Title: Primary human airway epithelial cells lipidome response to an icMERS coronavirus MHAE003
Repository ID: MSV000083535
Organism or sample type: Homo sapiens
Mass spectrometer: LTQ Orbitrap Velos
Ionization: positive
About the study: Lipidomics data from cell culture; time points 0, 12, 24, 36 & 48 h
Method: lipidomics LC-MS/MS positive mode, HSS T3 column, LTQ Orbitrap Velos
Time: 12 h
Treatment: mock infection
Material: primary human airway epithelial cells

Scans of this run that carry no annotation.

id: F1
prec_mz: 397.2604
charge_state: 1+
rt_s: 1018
Mz: [379.4679, 275.2642, 341.4095, 337.3939, 149.0902, 285.3023, 247.3016, 350.9218, 276.1012, 177.1878, 281.3386, 305.2818]
y: [100, 56, 26, 17, 13, 8, 5, 4, 3, 3, 3, 2]

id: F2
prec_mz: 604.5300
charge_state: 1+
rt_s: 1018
Mz: [492.5905, 465.5567, 380.4297, 587.6056, 353.4106, 491.7025, 493.4414, 586.7125, 140.1630, 511.5283]
y: [100, 17, 13, 11, 5, 5, 3, 3, 2, 2]

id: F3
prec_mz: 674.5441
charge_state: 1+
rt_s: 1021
Mz: [562.4172, 674.5466, 476.3573, 588.4819, 408.2951, 520.4189, 168.1017, 656.4726, 475.3499, 140.1432, 506.3543, 544.3452, 489.3653, 459.3550, 409.3022]
y: [100, 93, 68, 26, 14, 10, 9, 5, 5, 4, 3, 3, 3, 3, 2]

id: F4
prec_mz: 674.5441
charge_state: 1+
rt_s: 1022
Mz: [562.6308, 588.6998, 476.5387, 656.6906, 563.3166, 561.7702, 534.6572, 520.5887, 644.8098, 657.6560]
y: [100, 27, 17, 8, 5, 4, 3, 3, 2, 2]

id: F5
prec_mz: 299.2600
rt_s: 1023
Mz: [281.2983, 282.3344, 149.1334, 263.3208, 282.9661, 215.1649, 229.2237, 255.3201, 177.1996, 201.1557, 231.1161, 207.1875, 150.0923, 245.2575, 240.2898, 272.1022, 213.1700, 265.9045, 159.1481, 221.2605, 132.1586, 183.0381]
y: [100, 96, 22, 13, 8, 8, 8, 5, 4, 4, 3, 3, 3, 3, 3, 3, 3, 2, 2, 2, 2, 2]

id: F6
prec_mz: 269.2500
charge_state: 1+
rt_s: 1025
Mz: [233.2923, 123.1410, 137.1562, 109.1407, 233.9238, 149.1582, 209.1551, 179.2229, 227.2634, 207.2629, 185.2385, 225.2317, 193.2195, 125.1328, 99.0954, 187.1741, 153.2022, 138.1460, 143.1663]
y: [100, 21, 20, 18, 14, 14, 13, 12, 9, 8, 8, 7, 6, 5, 4, 3, 3, 3, 2]

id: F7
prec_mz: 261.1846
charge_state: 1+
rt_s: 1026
Mz: [177.1431, 243.2820, 163.1107, 149.1419, 135.0254, 205.1943, 217.2706, 189.1919, 215.2359, 187.1769, 175.1848, 206.0883]
y: [100, 66, 42, 31, 24, 23, 12, 8, 5, 4, 3, 3]

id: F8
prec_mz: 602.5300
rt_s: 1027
Mz: [490.5490, 463.5316, 140.0922, 489.5877, 593.7908, 585.6123, 584.5757, 448.5330, 464.3149, 491.5758, 544.4031]
y: [100, 59, 15, 13, 9, 6, 6, 5, 3, 3, 3]

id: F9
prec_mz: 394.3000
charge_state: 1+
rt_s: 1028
Mz: [205.1218, 140.1433, 149.0592, 155.0103, 123.1170, 376.3140, 281.1714, 338.1962, 337.2725, 163.1115, 109.1009, 135.0799, 177.1263]
y: [100, 11, 5, 5, 4, 3, 3, 3, 3, 3, 3, 3, 2]

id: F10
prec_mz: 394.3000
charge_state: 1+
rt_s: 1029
Mz: [205.1625, 377.3954, 205.7927, 376.4345, 375.4572]
y: [100, 21, 12, 12, 10]

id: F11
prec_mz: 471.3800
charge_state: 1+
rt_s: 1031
Mz: [453.4719, 454.4604, 408.4857, 415.3263, 413.4221, 426.4263, 411.4340, 349.2568, 452.5138, 425.4395, 397.3387, 462.7686, 415.9924, 355.4005, 359.3061, 439.4684, 383.3263, 427.4344, 387.3591, 369.4237, 317.3630, 351.3431]
y: [100, 47, 36, 27, 24, 24, 21, 18, 16, 15, 14, 14, 10, 9, 9, 8, 7, 7, 7, 6, 6, 6]

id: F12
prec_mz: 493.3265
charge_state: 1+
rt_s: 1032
Mz: [380.2754, 381.2788, 140.1433, 279.1946, 445.3625, 185.1278, 169.1335, 155.1180, 135.0803, 333.2407, 252.1356, 455.3122, 149.0598, 115.0391, 141.1465, 323.1862, 138.0492]
y: [100, 37, 17, 6, 6, 5, 5, 4, 4, 4, 4, 3, 3, 3, 2, 2, 2]

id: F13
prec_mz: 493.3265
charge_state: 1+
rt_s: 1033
Mz: [380.4626, 381.4464, 185.1919, 475.5484, 169.1821, 455.5243, 308.0456, 437.4335, 170.1801, 323.3524, 474.5569, 435.4886, 155.1018]
y: [100, 30, 17, 17, 17, 9, 6, 5, 5, 4, 3, 3, 3]

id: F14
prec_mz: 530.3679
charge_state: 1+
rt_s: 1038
Mz: [373.3600, 485.5558, 512.5717, 404.4911, 403.4285, 513.4767, 235.2307, 467.4879, 336.4183, 209.1789, 359.4050, 511.4999, 495.4603, 470.5372, 498.5291, 474.5002, 486.6995, 522.1606, 279.2225, 494.1689, 471.6668, 372.4302]
y: [100, 75, 34, 24, 15, 12, 11, 11, 10, 9, 9, 8, 8, 8, 7, 6, 6, 5, 5, 5, 5, 4]

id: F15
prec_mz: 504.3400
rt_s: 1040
Mz: [374.3062, 373.3230, 375.2874, 486.4818, 487.4710, 235.1947, 209.1870, 322.3628, 210.1747, 485.5627, 236.1825, 278.3351, 279.2815, 165.1148, 445.3720]
y: [100, 44, 39, 37, 17, 6, 6, 5, 5, 4, 3, 3, 3, 2, 2]

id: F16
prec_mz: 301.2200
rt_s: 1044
Mz: [283.2799, 245.2012, 140.1535, 217.2295, 263.9510, 149.0719, 255.3111, 282.3328, 179.1045, 265.0584, 231.1906, 273.3103, 291.9919, 203.1610, 173.1347, 135.1477, 189.1242, 259.3165, 151.1912, 241.2963, 191.2176, 137.1798]
y: [100, 83, 62, 37, 28, 26, 25, 22, 19, 14, 13, 13, 12, 12, 12, 12, 12, 11, 11, 9, 8, 7]

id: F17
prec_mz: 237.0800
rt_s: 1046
Mz: [195.0805, 179.1709, 140.1866, 181.2243, 177.1527, 123.1481, 220.2148, 180.2274, 141.1475, 135.0677]
y: [100, 6, 5, 3, 3, 3, 2, 2, 2, 2]

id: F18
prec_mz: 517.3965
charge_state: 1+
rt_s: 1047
Mz: [431.3362, 517.3966, 487.3986, 461.3343, 363.2739, 388.2815, 364.2817, 390.2976, 444.3443, 362.2659]
y: [100, 85, 12, 10, 9, 7, 4, 3, 3, 3]

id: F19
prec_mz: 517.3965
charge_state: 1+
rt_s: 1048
Mz: [461.5397, 499.5942, 362.4494, 390.4760, 430.6718, 432.4442, 363.4436, 500.5906, 377.4578, 459.4633, 360.4156, 457.4451, 378.4612, 443.4972, 435.5238, 502.4704, 417.5011, 481.7556, 454.4974, 462.7318, 403.4877, 498.7067]
y: [100, 33, 28, 21, 16, 15, 15, 9, 8, 6, 6, 4, 4, 4, 4, 3, 3, 3, 3, 2, 2, 2]

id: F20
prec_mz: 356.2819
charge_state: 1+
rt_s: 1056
Mz: [268.2671, 338.3982, 268.8851, 339.3645, 341.3683, 313.3579, 283.3171, 300.1298, 282.3388, 311.3257, 320.3096]
y: [100, 15, 11, 10, 7, 6, 4, 4, 3, 3, 2]

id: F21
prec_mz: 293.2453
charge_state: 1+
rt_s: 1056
Mz: [221.2520, 247.2870, 209.2597, 151.1969, 149.1742, 153.1584, 111.1362, 217.2187, 210.1110, 180.2191]
y: [100, 67, 62, 46, 31, 25, 20, 20, 9, 9]

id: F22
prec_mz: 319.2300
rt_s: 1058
Mz: [301.3236, 149.1730, 201.2430, 273.3380, 137.1445, 119.1167, 263.3024, 135.1362, 165.1455, 261.2851, 217.2306, 283.3390, 249.3074, 163.2031, 177.1822, 233.2946]
y: [100, 17, 16, 10, 10, 9, 7, 7, 6, 6, 5, 5, 3, 3, 3, 2]

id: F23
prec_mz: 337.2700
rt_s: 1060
Mz: [281.3015, 279.3247, 215.2497, 277.3065, 292.3163, 225.2455, 123.1551, 137.1405, 235.2795, 267.3250, 197.2438, 280.2863, 195.2476, 253.3080, 165.2136, 249.2642, 179.1805, 177.2165, 169.2100, 181.1907, 307.2242, 153.1645]
y: [100, 83, 80, 51, 49, 38, 36, 36, 33, 31, 29, 28, 28, 28, 27, 26, 25, 24, 24, 23, 22, 21]

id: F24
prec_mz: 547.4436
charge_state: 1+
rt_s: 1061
Mz: [547.4434, 461.3828, 349.2582, 435.3186, 393.3207, 444.3807, 434.3716, 474.3910, 379.2562, 281.1953, 332.2550, 133.0859, 491.3817]
y: [100, 94, 45, 21, 10, 3, 3, 3, 2, 2, 2, 2, 2]

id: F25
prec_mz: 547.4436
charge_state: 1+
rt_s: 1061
Mz: [461.5323, 435.4672, 349.3739, 530.5301, 529.4863, 517.6017, 394.4448, 282.2733, 460.7144, 491.5196, 462.5099]
y: [100, 41, 24, 11, 7, 4, 3, 3, 3, 2, 2]

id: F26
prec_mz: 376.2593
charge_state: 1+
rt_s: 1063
Mz: [358.4070, 293.3549, 302.3485, 359.3740, 330.4047, 331.3350, 258.3188, 344.4253, 315.6580, 290.3387, 341.3061]
y: [100, 38, 18, 17, 10, 9, 8, 6, 5, 5, 5]

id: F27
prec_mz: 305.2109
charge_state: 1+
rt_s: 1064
Mz: [149.1280, 221.2673, 109.1120, 127.1626, 123.1390, 179.0941, 233.2875, 248.2175, 231.2743, 150.0453, 138.9612, 199.1411, 222.1935, 244.7534, 270.0389, 151.9403]
y: [100, 90, 78, 76, 73, 44, 40, 37, 30, 28, 25, 24, 20, 19, 17, 14]

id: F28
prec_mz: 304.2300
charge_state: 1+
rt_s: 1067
Mz: [286.2164, 304.2265, 246.1850]
y: [100, 44, 4]

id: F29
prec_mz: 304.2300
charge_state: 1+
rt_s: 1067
Mz: [286.2645, 286.8907, 246.2105, 191.0184]
y: [100, 9, 3, 3]

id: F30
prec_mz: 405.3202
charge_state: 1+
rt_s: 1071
Mz: [390.4542, 331.4041, 303.3492, 349.3773, 279.2043, 359.4261, 252.1477, 304.3314, 363.4344, 389.4417, 332.3803, 348.4151, 360.3693, 149.1686, 362.4409, 334.2702, 233.2269, 293.3461, 307.3532, 123.1488, 302.3598, 373.4578]
y: [100, 90, 63, 40, 24, 22, 21, 21, 19, 18, 17, 16, 15, 10, 10, 10, 9, 8, 8, 8, 8, 8]

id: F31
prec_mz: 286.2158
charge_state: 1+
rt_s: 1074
Mz: [230.2709, 229.2728, 202.0320, 225.2579, 259.3114, 176.1177, 163.0788, 115.1387, 215.2696, 134.0697, 83.0761, 277.8891, 133.1704, 154.9968, 138.1354, 109.9211, 245.2916, 255.2552]
y: [100, 41, 36, 30, 28, 27, 21, 18, 17, 16, 15, 13, 12, 12, 12, 11, 11, 11]

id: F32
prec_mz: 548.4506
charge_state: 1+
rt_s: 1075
Mz: [548.4516, 436.3268, 394.3272, 393.3210, 437.3308, 281.1958, 395.3319, 282.2022, 307.2119, 476.4075, 138.1273]
y: [100, 14, 7, 7, 7, 4, 1, 1, 1, 1, 1]

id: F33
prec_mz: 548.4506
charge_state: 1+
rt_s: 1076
Mz: [436.4752, 437.4565, 393.4617, 394.4606, 281.2896, 462.5302, 282.2871, 463.5452, 540.6439, 435.6964]
y: [100, 39, 21, 19, 13, 6, 4, 3, 3, 3]

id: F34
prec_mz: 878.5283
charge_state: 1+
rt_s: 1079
Mz: [843.5953, 271.1065, 385.1013, 861.7644, 801.7679, 842.2942, 499.4971, 860.5852, 229.2011, 571.6705, 766.7234, 791.8081, 403.3680, 729.7101, 343.3417, 383.9756, 846.6473, 457.4414, 747.2213, 612.8335, 498.7727, 765.7797]
y: [100, 96, 26, 18, 12, 10, 8, 8, 8, 7, 6, 6, 6, 5, 5, 5, 5, 5, 5, 5, 4, 4]

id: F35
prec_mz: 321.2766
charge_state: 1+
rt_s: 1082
Mz: [183.1710, 237.2423, 149.1891, 302.6887, 304.3569, 167.2001, 155.0996, 201.1942, 233.2658, 179.2154, 137.1709]
y: [100, 91, 74, 71, 64, 41, 39, 36, 34, 29, 29]

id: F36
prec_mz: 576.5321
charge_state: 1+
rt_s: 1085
Mz: [576.5327, 140.1433, 464.4066, 352.2816, 437.3958, 325.2709, 213.1455]
y: [100, 90, 63, 22, 20, 14, 6]

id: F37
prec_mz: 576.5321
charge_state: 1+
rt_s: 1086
Mz: [352.4201, 465.4379, 558.6208, 559.5142, 430.3502, 140.1826, 438.4409, 531.6562, 466.2238, 513.4890, 557.6417, 547.7528, 213.1699, 519.6841, 516.3393, 517.5204, 540.6390, 407.4540, 530.6371, 491.4930, 541.5388, 544.6475]
y: [100, 42, 31, 30, 28, 25, 10, 10, 10, 10, 10, 9, 9, 9, 8, 8, 7, 7, 6, 6, 6, 6]

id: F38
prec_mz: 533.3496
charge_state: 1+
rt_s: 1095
Mz: [515.5115, 195.0573, 516.5428, 441.4746, 488.4720, 475.4973, 514.5640, 421.4605, 497.5086, 473.4798, 524.9603, 379.3935, 476.6821, 477.5710, 459.5179, 434.4812, 487.5377, 474.6597, 470.5013, 393.4631, 445.3091, 436.7079]
y: [100, 30, 19, 18, 18, 16, 13, 13, 12, 11, 11, 9, 9, 9, 7, 6, 6, 6, 6, 6, 5, 5]

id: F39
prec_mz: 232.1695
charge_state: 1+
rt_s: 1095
Mz: [176.2149, 215.2039, 189.2421, 174.1253, 214.2334, 162.1900, 190.2164, 149.0840, 197.1046, 205.2510, 155.0974, 103.9427, 144.9819, 230.1654, 176.8402, 186.9238, 188.1234, 133.0418, 213.2279, 150.0806, 226.8946, 198.0667]
y: [100, 49, 42, 33, 31, 29, 26, 18, 17, 16, 11, 11, 10, 10, 8, 8, 8, 8, 7, 7, 5, 4]

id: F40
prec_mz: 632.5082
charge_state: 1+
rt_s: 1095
Mz: [632.5080, 478.3843, 477.3777, 520.3828, 365.2530, 546.4432, 366.2597, 434.3184, 433.3151, 460.3746, 560.4631, 545.4395, 323.2550, 156.1381, 503.3919, 519.3757, 140.1433, 140.1069, 211.1296, 617.4825, 98.0964, 391.2694]
y: [100, 33, 25, 24, 11, 8, 7, 6, 5, 5, 4, 4, 3, 3, 3, 3, 2, 2, 2, 2, 2, 2]

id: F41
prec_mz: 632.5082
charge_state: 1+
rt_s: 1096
Mz: [520.5903, 519.6174, 546.6394, 478.5723, 477.5681, 545.6262, 433.5261, 434.4914, 559.6555, 365.4349, 617.7856, 560.6841, 614.5892, 558.7992, 518.7145, 616.7806, 521.6498, 547.6232, 366.4013]
y: [100, 33, 29, 28, 24, 23, 8, 7, 6, 5, 4, 4, 3, 2, 2, 2, 2, 2, 2]

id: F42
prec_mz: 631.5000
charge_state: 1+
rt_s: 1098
Mz: [631.5007, 545.4408, 519.3762, 477.3784, 433.3159, 140.1435, 365.2536, 559.4562, 616.4777, 459.3682, 558.4489, 141.1467, 463.3138, 475.3995, 518.4279, 502.3834, 140.1078, 575.4404]
y: [100, 17, 17, 15, 10, 7, 2, 2, 2, 2, 2, 1, 1, 1, 1, 1, 1, 1]

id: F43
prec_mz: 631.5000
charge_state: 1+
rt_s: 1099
Mz: [519.5343, 545.6265, 433.4444, 477.5307, 518.6129, 616.6712, 558.5877, 575.6222, 613.5908, 559.6360, 476.5502, 492.5519, 520.4910, 478.5372, 601.6913, 491.5513, 463.4832, 544.8470, 459.5594, 462.5657]
y: [100, 80, 22, 18, 14, 6, 5, 4, 4, 3, 3, 3, 3, 3, 3, 3, 3, 2, 2, 2]

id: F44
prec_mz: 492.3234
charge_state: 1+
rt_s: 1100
Mz: [476.4720, 475.5592, 380.4626, 393.2062, 381.4663, 433.4904, 435.4725, 379.4283, 393.9721, 457.5253, 419.4889, 437.4739, 447.5101, 384.8643, 429.7210, 363.4376, 477.4061, 405.4627]
y: [100, 52, 45, 26, 19, 13, 9, 8, 5, 5, 5, 5, 3, 3, 3, 2, 2, 2]

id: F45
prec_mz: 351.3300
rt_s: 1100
Mz: [333.3977, 315.3915, 191.1948, 151.1923, 109.1027, 295.3481, 306.3734, 334.2287, 149.1408, 123.1497, 193.2295, 209.2379, 293.3465, 219.2634, 165.1855, 229.2819, 95.1157, 277.2636, 177.2134, 223.2573]
y: [100, 14, 14, 14, 9, 8, 6, 5, 5, 4, 4, 3, 3, 3, 3, 2, 2, 2, 2, 2]

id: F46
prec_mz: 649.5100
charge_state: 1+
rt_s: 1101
Mz: [631.6946, 537.5450, 632.6572, 545.6346, 515.5930, 546.6171, 536.6328, 519.5590, 433.4292, 601.7188, 563.5904, 602.6965, 616.6396, 403.4562, 451.4330, 434.4759, 349.3643, 496.5596, 477.4910, 447.5302, 559.6299, 516.6096]
y: [100, 91, 42, 24, 22, 20, 20, 18, 16, 14, 13, 10, 10, 7, 5, 5, 5, 5, 4, 4, 4, 4]

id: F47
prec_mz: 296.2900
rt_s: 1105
Mz: [226.2842, 198.2134, 184.2185, 212.2674, 170.1899, 156.1622, 111.1395, 125.1595, 97.1055, 83.0700, 142.0734, 128.1667, 288.2639, 213.2583, 139.1652, 181.2033, 182.2166, 241.2378, 165.1806, 123.1293, 114.0473, 224.2521]
y: [100, 84, 83, 79, 47, 26, 25, 22, 22, 20, 18, 16, 14, 10, 9, 6, 5, 4, 4, 3, 3, 3]

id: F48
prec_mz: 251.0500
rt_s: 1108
Mz: [154.1792, 123.1481, 149.1201, 205.2588, 191.2345, 153.1855, 181.1693, 124.1174, 135.1623, 150.1699, 129.0692, 190.2368]
y: [100, 73, 45, 40, 39, 27, 26, 24, 21, 12, 9, 7]

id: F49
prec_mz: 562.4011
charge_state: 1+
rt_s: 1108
Mz: [450.3426, 296.2184, 140.1436, 408.3427, 109.1013]
y: [100, 10, 5, 4, 3]

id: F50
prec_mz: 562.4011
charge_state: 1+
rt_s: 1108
Mz: [450.4896, 544.5579, 545.5485, 543.6340, 449.3221, 517.5648, 475.3310, 499.5417, 476.5786, 459.5594, 516.6874, 553.7604, 502.4732, 451.4713]
y: [100, 24, 12, 11, 7, 5, 5, 5, 4, 3, 3, 3, 2, 2]

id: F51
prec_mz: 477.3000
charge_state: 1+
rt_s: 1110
Mz: [421.3882, 420.4406, 459.5406, 365.3269, 419.5080, 364.3274, 421.9988, 458.5399, 460.4614]
y: [100, 42, 12, 10, 7, 7, 5, 3, 2]

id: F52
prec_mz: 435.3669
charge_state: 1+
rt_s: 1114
Mz: [435.3681, 323.2427, 281.2447, 169.1195, 323.1050, 379.1670, 363.3230, 140.1069, 138.1277, 267.0417, 251.1977, 149.0597]
y: [100, 59, 19, 9, 6, 4, 4, 3, 2, 2, 2, 1]

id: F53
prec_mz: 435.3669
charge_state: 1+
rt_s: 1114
Mz: [323.3526, 379.2673, 417.4525, 324.2249]
y: [100, 24, 9, 3]

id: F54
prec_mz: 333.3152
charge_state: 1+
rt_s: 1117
Mz: [315.3823, 211.2205, 191.2213, 193.1802, 109.1406, 273.3199, 277.2840, 297.3085, 177.2112, 263.3025, 316.3313, 205.2596, 137.1460, 149.0945, 305.3203, 135.1339, 291.3408, 231.2912, 249.2491, 221.1861, 179.1996, 163.2102]
y: [100, 34, 29, 23, 17, 14, 14, 13, 10, 9, 8, 8, 8, 8, 6, 5, 5, 5, 4, 4, 4, 3]

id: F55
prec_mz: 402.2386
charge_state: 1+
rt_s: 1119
Mz: [318.2657, 384.4120, 383.4567, 385.3256, 339.3936, 365.3853, 356.3888, 367.3553, 323.4033, 279.2948, 344.4008, 338.0411, 393.0086, 231.2321, 301.2904, 267.1211, 328.3715, 321.3746, 342.4124, 263.3103]
y: [100, 56, 40, 27, 19, 10, 9, 7, 7, 7, 6, 5, 5, 5, 5, 5, 4, 4, 4, 4]

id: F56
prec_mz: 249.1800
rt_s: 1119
Mz: [163.2052, 175.2123, 191.2025, 165.2166, 151.1134, 179.2270, 231.9377, 135.1759, 123.1390, 132.1554, 203.1932, 176.0776, 147.1708, 163.9133, 123.8853, 133.1196, 205.0628, 179.9884, 152.2000, 162.1839, 194.0630, 178.1712]
y: [100, 92, 42, 39, 37, 28, 21, 20, 19, 12, 11, 7, 5, 4, 4, 4, 4, 4, 3, 3, 3, 3]

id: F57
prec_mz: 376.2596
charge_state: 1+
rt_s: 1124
Mz: [292.3616, 359.3862, 291.3516, 341.2360, 319.7305]
y: [100, 51, 33, 25, 22]

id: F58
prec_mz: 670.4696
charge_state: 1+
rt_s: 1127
Mz: [196.1772, 195.0944, 653.4970, 652.6738, 625.6451, 558.6397, 607.4881, 610.5981, 612.7211, 651.8275, 589.5818, 596.3475, 531.7001, 635.6522, 638.6263, 659.3676, 594.6486, 624.6283, 614.0733, 554.6509, 661.4634, 611.5166]
y: [100, 68, 45, 43, 28, 22, 21, 19, 15, 14, 12, 11, 10, 9, 9, 8, 8, 8, 7, 7, 6, 6]

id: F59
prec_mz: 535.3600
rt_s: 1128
Mz: [475.4654, 517.5588, 477.4072, 476.3730, 422.4721, 479.4335, 490.5622, 423.4695, 489.5549, 499.6820, 518.5731, 503.4978, 526.5622, 461.5583, 474.5139, 472.4893, 447.4629, 448.4148, 471.4570, 459.3751, 473.5594, 493.3388]
y: [100, 42, 13, 11, 11, 9, 8, 8, 6, 5, 5, 4, 4, 4, 4, 4, 4, 3, 3, 3, 3, 3]

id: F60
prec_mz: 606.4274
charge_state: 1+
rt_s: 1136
Mz: [493.5990, 588.6586, 494.5517, 589.6065, 492.5695, 597.8996, 550.6436, 561.6013, 578.6598, 574.4608, 548.5844, 463.4542, 587.7400, 543.5766, 522.6006, 462.5398, 577.8385, 547.8212, 381.4718, 476.8127, 546.5632, 380.6674]
y: [100, 81, 59, 52, 41, 21, 16, 16, 15, 15, 14, 13, 13, 11, 10, 10, 8, 8, 8, 8, 7, 7]
